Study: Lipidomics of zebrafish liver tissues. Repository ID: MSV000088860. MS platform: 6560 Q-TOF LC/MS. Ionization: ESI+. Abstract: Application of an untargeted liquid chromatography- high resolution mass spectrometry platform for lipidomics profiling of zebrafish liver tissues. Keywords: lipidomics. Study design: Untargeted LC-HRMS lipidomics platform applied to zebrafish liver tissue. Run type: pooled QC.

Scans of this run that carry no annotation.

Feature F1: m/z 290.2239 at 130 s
**LARGE, 20-100%** 85.0287
**SMALL, 0-20%** 185.1524 / 62.0909 / 95.0838 / 169.0846

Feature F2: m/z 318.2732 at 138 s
**LARGE, 20-100%** 85.0274 / 113.0589 / 257.1727 / 101.0593 / 147.1207
**SMALL, 0-20%** 155.1420 / 71.0842 / 113.0926 / 187.0731 / 313.1642

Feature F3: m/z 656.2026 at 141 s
**LARGE, 20-100%** 621.1600 / 429.1183 / 622.1702
**SMALL, 0-20%** 237.0751 / 138.0971 / 430.1252 / 577.1331 / 155.0650

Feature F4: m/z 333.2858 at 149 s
**LARGE, 20-100%** 85.0282 / 127.1102
**SMALL, 0-20%** 229.1489 / 167.9944 / 125.0599 / 67.0546

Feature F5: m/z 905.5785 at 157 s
**LARGE, 20-100%** 493.2579 / 905.5706 / 494.2603
**SMALL, 0-20%** 869.5947 / 271.1498 / 888.0634 / 887.0656 / 870.5810 / 169.0892 / 621.1437 / 283.1548 / 156.9787

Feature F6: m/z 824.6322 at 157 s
**LARGE, 20-100%** 377.2991 / 359.2883 / 358.2824
**SMALL, 0-20%** 376.2934

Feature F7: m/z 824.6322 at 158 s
**LARGE, 20-100%** 377.2990 / 359.2884
**SMALL, 0-20%** 807.6225 / 358.2819 / 789.6100 / 395.3091 / 376.2914 / 824.6250

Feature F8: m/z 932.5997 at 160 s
**LARGE, 20-100%** 520.2761 / 521.2805
**SMALL, 0-20%** 436.2985 / 906.0340 / 310.9274 / 435.3004 / 378.3053 / 731.5154 / 895.5927 / 521.2324

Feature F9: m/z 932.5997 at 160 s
**LARGE, 20-100%** 520.2785 / 932.5906
**SMALL, 0-20%** 870.5753 / 169.0456 / 575.3085 / 377.2927 / 521.2797 / 923.3491 / 880.4489

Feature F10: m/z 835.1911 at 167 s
**LARGE, 20-100%** 835.1857
**SMALL, 0-20%** 266.1439 / 587.2844 / 107.0865 / 801.4317 / 751.3280

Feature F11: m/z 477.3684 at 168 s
**LARGE, 20-100%** 250.1775
**SMALL, 0-20%** 149.1327 / 121.1001 / 255.1551 / 103.0746 / 375.2916 / 426.2554 / 460.3071 / 127.0581 / 156.9452 / 135.0804 / 271.1507 / 344.1329 / 229.1022 / 425.2815 / 417.0992 / 209.1193 / 251.1765

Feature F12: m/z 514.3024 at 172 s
**LARGE, 20-100%** 100.1118 / 263.1301 / 391.3155 / 371.2252 / 354.1821 / 415.2065
**SMALL, 0-20%** 184.0713 / 119.0822 / 93.0322 / 409.2921 / 115.0787 / 479.3350 / 438.3794
